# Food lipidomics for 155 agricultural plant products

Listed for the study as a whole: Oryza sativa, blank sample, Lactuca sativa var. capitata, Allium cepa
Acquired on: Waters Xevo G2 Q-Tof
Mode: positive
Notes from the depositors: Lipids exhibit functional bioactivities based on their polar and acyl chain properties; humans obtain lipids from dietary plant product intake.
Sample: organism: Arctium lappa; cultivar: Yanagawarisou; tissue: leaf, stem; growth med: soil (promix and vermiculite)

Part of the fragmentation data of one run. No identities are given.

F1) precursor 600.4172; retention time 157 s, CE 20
# dominant (over 33%)
113.058 119.088 121.105 133.100 145.103 147.116 171.121 209.131 248.156 288.170

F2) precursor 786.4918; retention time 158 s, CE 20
# dominant (over 33%)
277.178 613.447 645.478 646.471 786.487
# intermediate (8 to 33%)
123.115 137.061 231.175 278.185 614.428

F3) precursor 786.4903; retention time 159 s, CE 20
# dominant (over 33%)
277.181 613.438
# intermediate (8 to 33%)
249.182 613.469 614.433 645.461 645.491 646.496 647.478 756.492

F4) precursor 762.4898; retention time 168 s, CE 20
# dominant (over 33%)
277.182 589.447 621.461 622.477 762.496
# intermediate (8 to 33%)
249.183 278.185 590.447 621.489 623.463

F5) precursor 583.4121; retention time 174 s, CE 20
# dominant (over 33%)
119.092 157.106 159.115 197.135 221.159 491.336
# intermediate (8 to 33%)
107.087 165.093 183.116 222.148

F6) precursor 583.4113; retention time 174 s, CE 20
# dominant (over 33%)
135.125 165.101 209.136 211.107 221.159 263.150 284.214 483.372 491.348 583.404

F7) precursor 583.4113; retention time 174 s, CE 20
# dominant (over 33%)
145.107 151.069 153.084 157.101 221.159 223.149 443.309 491.327 583.404
# intermediate (8 to 33%)
171.119

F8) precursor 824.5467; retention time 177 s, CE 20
# dominant (over 33%)
335.261 336.257 611.442 611.470
# intermediate (8 to 33%)
133.103 259.210 275.205 333.246 529.391 628.462

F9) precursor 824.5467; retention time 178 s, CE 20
# dominant (over 33%)
109.101 135.122 149.136 333.238 335.236 335.257 489.344 611.460 612.457
# intermediate (8 to 33%)
365.265

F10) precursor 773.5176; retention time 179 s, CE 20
# dominant (over 33%)
611.447 611.470
# intermediate (8 to 33%)
149.136 224.131 241.196 259.198 259.210 335.236 335.252 612.475

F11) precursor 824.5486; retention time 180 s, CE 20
# dominant (over 33%)
239.177 275.204 333.245 335.260 438.303 529.396 538.422 612.471 627.451 824.542

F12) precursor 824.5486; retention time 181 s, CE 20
# dominant (over 33%)
155.090 175.147 184.074 275.201 335.253
# intermediate (8 to 33%)
105.072 145.107 276.192 350.233 612.479

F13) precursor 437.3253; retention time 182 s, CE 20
# dominant (over 33%)
121.067 149.055 153.047 153.058 181.083
# intermediate (8 to 33%)
109.100 109.108 121.072 123.118 149.066

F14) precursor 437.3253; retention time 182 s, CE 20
# dominant (over 33%)
121.071 149.061 153.063 181.093
# intermediate (8 to 33%)
121.065 135.080 135.088 153.054 181.083 239.240

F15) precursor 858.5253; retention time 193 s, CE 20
# dominant (over 33%)
335.258 336.256
# intermediate (8 to 33%)
261.224 336.272 337.273 561.270 562.280 596.474 613.482 614.495

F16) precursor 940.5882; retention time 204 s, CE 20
# dominant (over 33%)
321.240 335.254 599.470 600.474 629.221 630.231
# intermediate (8 to 33%)
119.087 333.251 558.205 600.450

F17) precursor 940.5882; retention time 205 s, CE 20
# dominant (over 33%)
145.048 556.185 599.465 600.490 609.920 629.218 630.216 630.244 631.226 940.578

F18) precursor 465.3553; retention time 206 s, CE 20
# dominant (over 33%)
125.126 149.063 163.147 181.091 309.146
# intermediate (8 to 33%)
121.072 149.016 150.067 184.076 359.355

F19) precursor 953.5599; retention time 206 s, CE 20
# dominant (over 33%)
556.195 629.217 630.226 953.558
# intermediate (8 to 33%)
557.178 557.212 631.225 675.239 675.268
# minor (up to 8%)
558.202

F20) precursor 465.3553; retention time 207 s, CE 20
# dominant (over 33%)
136.054 149.065 153.060 181.085 249.173 253.296 273.763
# intermediate (8 to 33%)
140.091 149.118 198.109

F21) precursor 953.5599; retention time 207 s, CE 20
# dominant (over 33%)
556.191 629.221 630.226 953.561
# intermediate (8 to 33%)
557.200 558.196 631.220 675.258 676.276
# minor (up to 8%)
571.192

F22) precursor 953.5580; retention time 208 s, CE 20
# dominant (over 33%)
556.196 629.223 630.225 953.550
# intermediate (8 to 33%)
335.258 557.194 558.195 631.229 675.255
# minor (up to 8%)
613.463

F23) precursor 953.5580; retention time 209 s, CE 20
# dominant (over 33%)
335.258 613.478
# intermediate (8 to 33%)
259.208 261.222 333.243 336.261 337.274 595.466 614.485 629.221

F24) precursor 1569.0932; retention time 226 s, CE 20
# dominant (over 33%)
335.259 613.481 614.484 792.558 793.560
# intermediate (8 to 33%)
336.262 337.273 595.470 615.488 794.565

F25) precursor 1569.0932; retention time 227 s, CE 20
# dominant (over 33%)
335.257 613.480 614.485 792.559 793.562
# intermediate (8 to 33%)
336.260 337.274 595.470 615.486 794.564

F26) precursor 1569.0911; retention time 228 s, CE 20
# dominant (over 33%)
335.258 613.481 614.483 792.558 793.564
# intermediate (8 to 33%)
336.263 337.276 595.471 615.490 794.564

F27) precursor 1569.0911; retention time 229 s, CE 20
# dominant (over 33%)
335.257 613.482 614.483 792.558 793.562
# intermediate (8 to 33%)
336.260 337.274 595.475 615.488 794.567

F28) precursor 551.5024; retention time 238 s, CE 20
# dominant (over 33%)
109.101 551.511
# intermediate (8 to 33%)
123.116 137.125 165.063 239.243
# minor (up to 8%)
145.096 145.108 171.117 221.230

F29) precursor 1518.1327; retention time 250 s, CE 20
# dominant (over 33%)
1516.121 1518.129
# intermediate (8 to 33%)
184.075 758.566 759.567
# minor (up to 8%)
185.076 760.575

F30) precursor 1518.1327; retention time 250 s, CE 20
# dominant (over 33%)
1516.123 1518.130
# intermediate (8 to 33%)
184.073 758.567 759.571
# minor (up to 8%)
185.072 759.596 760.556

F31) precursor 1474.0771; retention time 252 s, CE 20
# dominant (over 33%)
758.565 759.567
# intermediate (8 to 33%)
184.074 1474.077
# minor (up to 8%)
760.577

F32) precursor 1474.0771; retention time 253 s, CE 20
# dominant (over 33%)
758.565 759.569
# intermediate (8 to 33%)
184.074 1474.076
# minor (up to 8%)
760.575

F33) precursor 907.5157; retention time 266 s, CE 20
# dominant (over 33%)
569.200 570.204 597.194 629.220 630.223
# intermediate (8 to 33%)
571.202 598.197 628.214 631.225 907.514

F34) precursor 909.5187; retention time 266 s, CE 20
# dominant (over 33%)
569.201 570.204 571.203 629.222 630.224 631.224
# intermediate (8 to 33%)
597.196 598.198 599.194 909.520

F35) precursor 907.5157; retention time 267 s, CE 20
# dominant (over 33%)
569.201 570.203 597.197 629.221 630.222
# intermediate (8 to 33%)
571.202 598.198 628.212 631.223 907.517

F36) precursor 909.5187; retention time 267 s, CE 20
# dominant (over 33%)
569.200 570.203 571.202 629.221 630.223 631.220
# intermediate (8 to 33%)
597.196 598.199 599.195 909.522

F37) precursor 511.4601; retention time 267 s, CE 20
# dominant (over 33%)
144.083
# intermediate (8 to 33%)
145.085
# minor (up to 8%)
161.107 494.426 495.438

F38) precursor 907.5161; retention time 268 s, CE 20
# dominant (over 33%)
569.200 570.203 597.196 629.221 630.222
# intermediate (8 to 33%)
571.203 598.199 628.216 631.222 907.516

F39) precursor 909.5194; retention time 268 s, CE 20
# dominant (over 33%)
569.202 570.204 571.202 629.221 630.226 631.224
# intermediate (8 to 33%)
597.196 598.200 599.197 909.522

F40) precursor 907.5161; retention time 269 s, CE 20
# dominant (over 33%)
569.201 570.204 597.194 629.219 630.222
# intermediate (8 to 33%)
571.203 598.198 628.215 631.222 907.515

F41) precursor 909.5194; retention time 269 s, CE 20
# dominant (over 33%)
569.202 570.204 571.202 629.220 630.224 631.224
# intermediate (8 to 33%)
597.194 598.196 599.200 909.521

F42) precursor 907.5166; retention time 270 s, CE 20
# dominant (over 33%)
569.200 570.203 597.195 629.220 630.221
# intermediate (8 to 33%)
571.202 598.199 628.214 631.223 907.516

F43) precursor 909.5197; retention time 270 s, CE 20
# dominant (over 33%)
569.201 570.203 571.203 629.220 630.223 631.223
# intermediate (8 to 33%)
572.205 597.194 598.198 909.515

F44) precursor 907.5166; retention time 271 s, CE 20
# dominant (over 33%)
569.201 570.205 597.196 629.221 630.223
# intermediate (8 to 33%)
571.202 598.195 628.211 631.222 907.519

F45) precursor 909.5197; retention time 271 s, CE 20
# dominant (over 33%)
569.201 570.204 571.204 629.221 630.222 631.224
# intermediate (8 to 33%)
597.196 598.200 599.200 909.520

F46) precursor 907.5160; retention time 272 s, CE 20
# dominant (over 33%)
569.199 570.204 629.222 630.222
# intermediate (8 to 33%)
571.200 597.195 598.198 628.220 631.226 907.517

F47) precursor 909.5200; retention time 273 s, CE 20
# dominant (over 33%)
569.202 570.202 571.198 629.216 630.222 631.224
# intermediate (8 to 33%)
572.205 597.197 598.195 599.203

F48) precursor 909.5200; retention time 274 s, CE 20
# dominant (over 33%)
569.197 570.208 571.202 629.220 630.222 631.230 909.522
# intermediate (8 to 33%)
569.221 597.183 598.209

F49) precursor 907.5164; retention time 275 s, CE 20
# dominant (over 33%)
569.195 570.209 629.219 630.218
# intermediate (8 to 33%)
571.229 597.189 598.199 628.197 629.195 907.521

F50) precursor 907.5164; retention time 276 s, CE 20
# dominant (over 33%)
569.201 570.205 628.212 629.223 630.218
# intermediate (8 to 33%)
569.176 571.199 597.189 597.209 631.220

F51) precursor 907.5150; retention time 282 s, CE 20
# dominant (over 33%)
569.199 570.204 628.213 629.221 630.222
# intermediate (8 to 33%)
541.213 571.210 601.226 631.226 907.519

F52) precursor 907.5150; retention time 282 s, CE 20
# dominant (over 33%)
569.201 570.206 628.213 629.221 630.224
# intermediate (8 to 33%)
541.210 571.204 631.221 879.530 907.522

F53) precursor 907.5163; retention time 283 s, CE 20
# dominant (over 33%)
569.201 570.204 628.213 629.221 630.223
# intermediate (8 to 33%)
541.206 542.205 571.201 631.218 907.522

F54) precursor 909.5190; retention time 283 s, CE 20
# dominant (over 33%)
569.201 570.203 571.201 629.219 630.222 631.226
# intermediate (8 to 33%)
542.209 601.222 628.218 632.224

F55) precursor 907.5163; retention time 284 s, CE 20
# dominant (over 33%)
569.201 570.204 628.214 629.220 630.224
# intermediate (8 to 33%)
541.206 571.208 601.226 631.224 907.512

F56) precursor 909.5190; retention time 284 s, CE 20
# dominant (over 33%)
569.201 570.206 629.221 630.221 631.224
# intermediate (8 to 33%)
541.208 542.211 571.204 601.221 628.216

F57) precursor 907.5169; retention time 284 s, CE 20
# dominant (over 33%)
569.201 570.204 628.216 629.221 630.224
# intermediate (8 to 33%)
541.211 571.205 601.230 631.228 907.519

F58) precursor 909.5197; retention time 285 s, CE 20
# dominant (over 33%)
569.201 570.203 629.219 630.222 631.226
# intermediate (8 to 33%)
541.207 542.209 571.206 628.216 632.225

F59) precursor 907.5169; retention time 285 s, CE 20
# dominant (over 33%)
569.202 570.202 628.217 629.221 630.221
# intermediate (8 to 33%)
541.207 571.204 601.229 631.228 907.513

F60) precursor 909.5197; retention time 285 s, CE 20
# dominant (over 33%)
569.197 570.208 571.197 629.219 630.218 631.217
# intermediate (8 to 33%)
541.208 542.216 570.184 628.214

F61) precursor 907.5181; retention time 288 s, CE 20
# dominant (over 33%)
569.198 629.225 630.221
# intermediate (8 to 33%)
570.210 571.204 628.219 631.223 879.519 907.517
# minor (up to 8%)
569.243

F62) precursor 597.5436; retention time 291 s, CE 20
# dominant (over 33%)
144.081 539.487
# intermediate (8 to 33%)
522.463 539.520 540.491
# minor (up to 8%)
284.272 471.334 523.445 541.513 561.493

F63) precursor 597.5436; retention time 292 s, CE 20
# dominant (over 33%)
144.079 539.493 540.502
# intermediate (8 to 33%)
125.095 561.495
# minor (up to 8%)
135.123 148.111 299.257 539.462 543.473

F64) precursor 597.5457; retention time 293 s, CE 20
# dominant (over 33%)
144.082 539.490
# intermediate (8 to 33%)
145.097 161.104 522.473 539.461 540.487 540.519 543.471 561.496

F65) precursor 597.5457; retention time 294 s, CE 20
# dominant (over 33%)
144.080 539.502
# intermediate (8 to 33%)
118.023 119.086 121.092 121.101 145.083 319.275 395.322 543.460

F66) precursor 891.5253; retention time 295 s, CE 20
# dominant (over 33%)
555.223 556.226 614.239 615.242 616.240 891.518
# intermediate (8 to 33%)
557.222 583.218 584.234 617.241

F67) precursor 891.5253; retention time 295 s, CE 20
# dominant (over 33%)
555.224 556.224 614.238 615.243 616.242 891.527
# intermediate (8 to 33%)
557.220 583.217 584.213 617.247

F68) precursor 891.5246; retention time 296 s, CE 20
# dominant (over 33%)
555.226 556.225 614.244 615.245 616.245 891.531
# intermediate (8 to 33%)
557.232 583.228 584.218 614.222

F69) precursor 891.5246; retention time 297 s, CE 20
# dominant (over 33%)
555.225 556.230 614.235 615.243 616.248 891.527
# intermediate (8 to 33%)
557.229 583.221 584.219 617.238

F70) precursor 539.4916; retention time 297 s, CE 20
# dominant (over 33%)
144.081
# intermediate (8 to 33%)
161.112
# minor (up to 8%)
133.081 141.840 145.079 145.088 161.100 396.411 397.423 539.490

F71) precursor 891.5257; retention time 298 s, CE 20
# dominant (over 33%)
555.225 556.227 614.239 615.243 616.248 891.526
# intermediate (8 to 33%)
557.203 557.230 583.215 617.241

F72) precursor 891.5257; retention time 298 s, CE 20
# dominant (over 33%)
555.225 556.227 614.239 615.237 616.248
# intermediate (8 to 33%)
583.207 614.206 615.261 616.216 617.238

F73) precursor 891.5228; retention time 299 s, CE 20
# dominant (over 33%)
555.229 614.235 615.248 616.247
# intermediate (8 to 33%)
555.200 556.218 556.242 583.242 617.259
# minor (up to 8%)
583.210

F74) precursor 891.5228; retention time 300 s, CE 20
# dominant (over 33%)
555.232 556.221 557.214 614.237 615.241 616.254 891.531
# intermediate (8 to 33%)
555.207 616.225 617.249

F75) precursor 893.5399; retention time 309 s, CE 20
# dominant (over 33%)
555.222 556.224 614.233 615.242 616.245 893.540
# intermediate (8 to 33%)
557.224 583.216 584.220 617.244

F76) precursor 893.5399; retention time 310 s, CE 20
# dominant (over 33%)
555.223 556.225 614.237 615.243 616.246 893.541
# intermediate (8 to 33%)
557.226 583.219 584.220 617.244

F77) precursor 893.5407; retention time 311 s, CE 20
# dominant (over 33%)
555.223 556.226 614.236 615.242 616.245 893.541
# intermediate (8 to 33%)
557.225 583.219 584.221 617.246

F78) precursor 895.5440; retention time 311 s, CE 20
# dominant (over 33%)
555.223 556.227 557.224 615.242 616.245 617.244 895.542
# intermediate (8 to 33%)
583.217 584.220 614.238

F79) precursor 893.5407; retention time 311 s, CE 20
# dominant (over 33%)
555.223 556.226 614.236 615.243 616.245 893.541
# intermediate (8 to 33%)
557.226 583.217 584.221 617.244

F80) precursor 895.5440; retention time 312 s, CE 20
# dominant (over 33%)
555.223 556.226 557.226 615.242 616.245 617.244 895.544
# intermediate (8 to 33%)
583.216 584.219 614.238

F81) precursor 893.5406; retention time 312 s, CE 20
# dominant (over 33%)
555.223 556.226 614.237 615.242 616.245 893.539
# intermediate (8 to 33%)
557.224 583.218 584.219 617.245

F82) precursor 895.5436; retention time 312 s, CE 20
# dominant (over 33%)
555.222 556.226 557.225 615.243 616.244 617.245 895.545
# intermediate (8 to 33%)
583.217 584.221 614.238

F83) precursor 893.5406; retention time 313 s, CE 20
# dominant (over 33%)
555.224 556.227 614.238 615.244 616.245 893.542
# intermediate (8 to 33%)
557.225 583.218 584.221 617.247

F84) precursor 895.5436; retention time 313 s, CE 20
# dominant (over 33%)
555.223 556.225 557.225 615.242 616.246 617.245 895.546
# intermediate (8 to 33%)
583.216 584.221 614.237

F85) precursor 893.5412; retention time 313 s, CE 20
# dominant (over 33%)
555.224 556.226 614.238 615.243 616.245 893.542
# intermediate (8 to 33%)
557.225 583.218 584.222 617.245

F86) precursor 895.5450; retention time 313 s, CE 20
# dominant (over 33%)
555.224 556.227 557.225 615.242 616.246 617.245 895.546
# intermediate (8 to 33%)
583.220 584.222 614.237

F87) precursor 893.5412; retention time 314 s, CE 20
# dominant (over 33%)
555.223 556.227 614.237 615.242 616.244 893.541
# intermediate (8 to 33%)
557.225 583.218 584.220 617.244

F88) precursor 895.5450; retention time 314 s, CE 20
# dominant (over 33%)
555.224 556.226 557.226 615.243 616.245 617.244 895.543
# intermediate (8 to 33%)
583.219 584.220 614.237

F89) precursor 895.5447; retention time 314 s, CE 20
# dominant (over 33%)
555.223 556.225 557.224 615.239 616.244 617.244 895.541
# intermediate (8 to 33%)
583.219 584.220 614.237

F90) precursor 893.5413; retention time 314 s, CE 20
# dominant (over 33%)
555.224 556.226 614.236 615.243 616.245 893.540
# intermediate (8 to 33%)
557.225 583.218 584.220 617.243

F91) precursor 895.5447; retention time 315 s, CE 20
# dominant (over 33%)
555.223 556.227 557.225 615.243 616.244 617.246 895.542
# intermediate (8 to 33%)
583.219 584.221 614.236

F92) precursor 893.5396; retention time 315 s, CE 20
# dominant (over 33%)
555.224 556.227 614.237 615.243 616.245 893.540
# intermediate (8 to 33%)
557.225 583.217 584.221 617.244

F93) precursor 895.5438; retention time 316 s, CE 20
# dominant (over 33%)
555.223 556.226 557.224 615.242 616.244 617.245 895.544
# intermediate (8 to 33%)
583.216 584.221 614.236

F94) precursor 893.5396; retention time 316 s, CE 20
# dominant (over 33%)
555.223 556.226 614.236 615.242 616.243 893.541
# intermediate (8 to 33%)
557.224 583.218 584.222 617.245

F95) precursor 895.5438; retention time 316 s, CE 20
# dominant (over 33%)
555.224 556.227 557.226 615.243 616.245 617.243 895.542
# intermediate (8 to 33%)
583.218 584.221 614.236

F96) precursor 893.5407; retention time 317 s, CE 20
# dominant (over 33%)
555.223 556.226 614.236 615.243 616.244 893.541
# intermediate (8 to 33%)
557.225 583.219 584.220 617.244

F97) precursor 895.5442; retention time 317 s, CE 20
# dominant (over 33%)
555.224 556.226 557.224 615.242 616.244 617.244 895.546
# intermediate (8 to 33%)
583.219 584.218 614.235

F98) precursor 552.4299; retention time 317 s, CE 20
# dominant (over 33%)
109.105 119.083 121.097 143.083 145.103 157.101 158.115 161.128 169.096 243.173

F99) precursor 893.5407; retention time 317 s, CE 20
# dominant (over 33%)
555.223 556.225 614.235 615.242 616.244 893.539
# intermediate (8 to 33%)
557.226 583.217 584.217 617.244

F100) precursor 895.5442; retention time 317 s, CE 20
# dominant (over 33%)
555.223 556.224 557.225 615.242 616.244 617.243 895.542
# intermediate (8 to 33%)
583.219 584.222 614.239

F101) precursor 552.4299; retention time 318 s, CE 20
# dominant (over 33%)
107.085 111.124 121.100 131.081 145.103 147.113 158.118 187.150 460.368 552.427

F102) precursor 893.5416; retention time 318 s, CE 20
# dominant (over 33%)
555.223 556.225 614.235 615.243 616.244 893.540
# intermediate (8 to 33%)
557.227 583.218 584.222 617.245

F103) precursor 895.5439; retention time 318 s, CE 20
# dominant (over 33%)
555.223 556.226 557.224 615.241 616.243 617.244 895.548
# intermediate (8 to 33%)
583.218 584.220 614.238

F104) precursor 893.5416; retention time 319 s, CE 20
# dominant (over 33%)
555.223 556.228 614.237 615.243 616.244 893.541
# intermediate (8 to 33%)
557.225 583.216 584.218 617.245

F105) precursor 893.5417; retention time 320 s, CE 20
# dominant (over 33%)
555.223 556.227 614.237 615.244 616.245 893.541
# intermediate (8 to 33%)
557.225 583.220 584.224 617.250

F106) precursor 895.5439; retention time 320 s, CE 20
# dominant (over 33%)
555.229 556.227 557.224 615.240 616.246 617.244
# intermediate (8 to 33%)
583.217 584.216 614.235 895.535

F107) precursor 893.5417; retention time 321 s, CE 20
# dominant (over 33%)
555.226 556.227 614.239 615.242 616.249 893.539
# intermediate (8 to 33%)
557.211 583.222 584.225 617.246

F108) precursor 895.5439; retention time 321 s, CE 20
# dominant (over 33%)
555.225 556.205 556.227 557.234 615.242 616.244 617.246
# intermediate (8 to 33%)
557.212 583.212 895.534

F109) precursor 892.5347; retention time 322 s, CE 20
# dominant (over 33%)
555.222 615.245 616.242
# intermediate (8 to 33%)
556.229 583.210 614.226 614.253
# minor (up to 8%)
481.186 584.227 617.240

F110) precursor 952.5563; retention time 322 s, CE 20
# dominant (over 33%)
588.253 629.222 630.220
# intermediate (8 to 33%)
543.228 589.258 601.231 615.225 615.257 629.126 822.515

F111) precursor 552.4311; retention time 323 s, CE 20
# dominant (over 33%)
109.100 119.088 121.105 133.099 168.083 171.116 173.135 175.149 235.143 460.375

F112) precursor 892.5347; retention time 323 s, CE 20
# dominant (over 33%)
555.228 556.226 614.240 615.249
# intermediate (8 to 33%)
583.218 616.249
# minor (up to 8%)
555.087 582.219 583.236 617.238

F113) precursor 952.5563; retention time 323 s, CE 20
# dominant (over 33%)
629.228
# intermediate (8 to 33%)
588.241 588.274 589.261 615.237 630.231 675.264
# minor (up to 8%)
601.206 616.251 631.226

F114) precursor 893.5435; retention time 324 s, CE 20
# dominant (over 33%)
555.228 556.229 614.246 615.244 616.246 893.540
# intermediate (8 to 33%)
557.230 583.218 614.219 617.223

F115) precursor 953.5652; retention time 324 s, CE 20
# dominant (over 33%)
588.253 629.222 630.225 953.565
# intermediate (8 to 33%)
543.220 557.226 589.267 615.238 616.259 822.531

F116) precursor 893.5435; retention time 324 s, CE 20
# dominant (over 33%)
555.228 556.234 614.230 615.249 616.243 893.549
# intermediate (8 to 33%)
481.206 556.213 582.205 583.223

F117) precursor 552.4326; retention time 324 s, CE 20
# dominant (over 33%)
121.098 133.103 143.086 145.100 157.104 183.118 185.136 187.162 197.133 460.367

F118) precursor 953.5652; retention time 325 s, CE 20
# dominant (over 33%)
588.249 629.222 631.209 953.559
# intermediate (8 to 33%)
543.235 589.567 601.212 617.260 630.219 866.545
